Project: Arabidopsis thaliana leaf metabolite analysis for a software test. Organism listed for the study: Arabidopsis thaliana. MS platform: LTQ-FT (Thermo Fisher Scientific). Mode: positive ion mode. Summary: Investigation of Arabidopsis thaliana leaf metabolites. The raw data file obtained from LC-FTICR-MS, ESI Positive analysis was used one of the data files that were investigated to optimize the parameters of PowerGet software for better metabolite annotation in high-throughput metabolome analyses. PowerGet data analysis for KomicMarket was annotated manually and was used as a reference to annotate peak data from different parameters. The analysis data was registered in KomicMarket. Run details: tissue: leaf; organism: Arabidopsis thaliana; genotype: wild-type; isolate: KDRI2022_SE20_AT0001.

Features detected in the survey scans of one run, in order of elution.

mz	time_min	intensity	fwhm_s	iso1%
426.267	46.89	1.9e4	12	77
673.456	46.89	1.6e4	10	-
655.459	46.89	1.6e4	10	-
428.729	46.89	1.5e4	12	37
284.176	46.89	1.5e4	8	-
417.763	46.89	1.2e4	10	-
835.504	46.92	9.8e4	12	51
426.261	46.92	4.0e4	14	49
835.470	46.92	2.8e4	10	59
426.281	46.92	2.6e4	10	58
428.738	46.92	2.4e4	18	56
835.545	46.92	2.2e4	12	-
825.520	46.96	1.8e4	44	-
639.283	46.96	1.3e4	22	-
428.759	46.99	1.3e4	20	-
787.501	46.99	1.2e4	16	-
984.592	47.02	4.8e4	12	57
845.505	47.02	4.3e4	12	59
840.530	47.02	2.3e4	14	43
805.512	47.02	2.0e4	12	-
989.547	47.02	1.9e4	10	-
984.567	47.02	1.4e4	8	-
845.486	47.02	1.3e4	10	-
841.473	47.06	1.4e4	12	-
826.533	47.09	4.5e4	15	51
854.569	47.09	2.4e4	9	69
831.488	47.09	1.8e4	26	-
859.525	47.09	1.6e4	9	69
796.504	47.15	3.3e4	14	54
796.542	47.15	1.3e4	11	-
762.488	47.18	1.8e4	10	-
775.464	47.20	2.3e4	31	54
540.947	47.20	1.3e4	35	-
797.428	47.23	9.7e4	17	61
792.473	47.23	2.3e4	19	-
798.471	47.23	1.7e4	14	-
398.724	47.23	1.6e4	16	60
842.477	47.23	1.3e4	8	-
813.421	47.23	1.2e4	26	-
842.528	47.26	8.0e4	14	44
858.560	47.26	3.1e4	12	41
847.484	47.26	2.9e4	15	51
842.508	47.26	1.6e4	14	55
811.419	47.26	1.5e4	34	-
824.536	47.26	1.5e4	10	55
271.188	47.26	1.3e4	20	-
863.515	47.29	7.3e4	12	49
824.554	47.29	5.6e4	12	51
829.509	47.29	4.7e4	12	46
789.516	47.29	4.1e4	12	50
863.496	47.29	2.2e4	12	52
873.499	47.29	1.5e4	12	55
984.592	47.32	4.6e4	9	60
266.233	47.32	3.9e4	35	-
989.548	47.32	2.2e4	10	-
607.266	47.38	1.3e4	14	-
817.472	47.40	4.5e4	13	52
817.453	47.40	1.8e4	12	36
925.554	47.43	3.7e4	14	61
843.488	47.43	3.1e4	14	43
796.476	47.43	1.7e4	12	35
942.581	47.46	8.6e4	14	53
947.536	47.46	5.3e4	14	57
801.459	47.46	5.2e4	12	51
761.484	47.46	3.5e4	29	-
797.508	47.46	1.8e4	12	-
942.559	47.48	3.1e4	14	57
947.513	47.48	1.8e4	12	48
942.518	47.48	1.5e4	14	72
653.403	47.57	4.2e4	12	39
884.554	47.60	2.1e4	11	53
712.464	47.60	1.7e4	20	62
884.575	47.63	8.5e4	13	54
889.509	47.63	6.0e4	13	49
889.474	47.63	3.4e4	11	50
717.419	47.66	1.6e4	14	-
856.580	47.66	1.3e4	25	-
828.548	47.72	3.2e4	13	38
833.503	47.72	2.9e4	11	63
825.459	47.72	2.3e4	13	48
795.466	47.75	4.2e4	11	43
790.511	47.75	2.3e4	13	47
271.188	47.75	1.5e4	72	-
821.525	47.75	1.4e4	16	-
1118.692	47.75	1.2e4	115	-
803.495	47.75	1.2e4	16	-
711.445	47.78	1.4e4	11	40
844.543	47.81	3.4e4	15	58
639.403	47.81	3.0e4	27	-
849.499	47.81	2.9e4	13	54
506.254	47.88	1.0e5	13	27
511.210	47.88	8.6e4	11	34
723.402	47.88	3.7e4	11	48
506.247	47.88	2.6e4	11	29
547.281	47.88	2.4e4	11	35
527.184	47.88	2.3e4	11	-
511.203	47.88	2.1e4	13	-
866.255	47.88	2.0e4	9	-
727.440	47.88	1.9e4	16	40
864.260	47.88	1.6e4	11	-
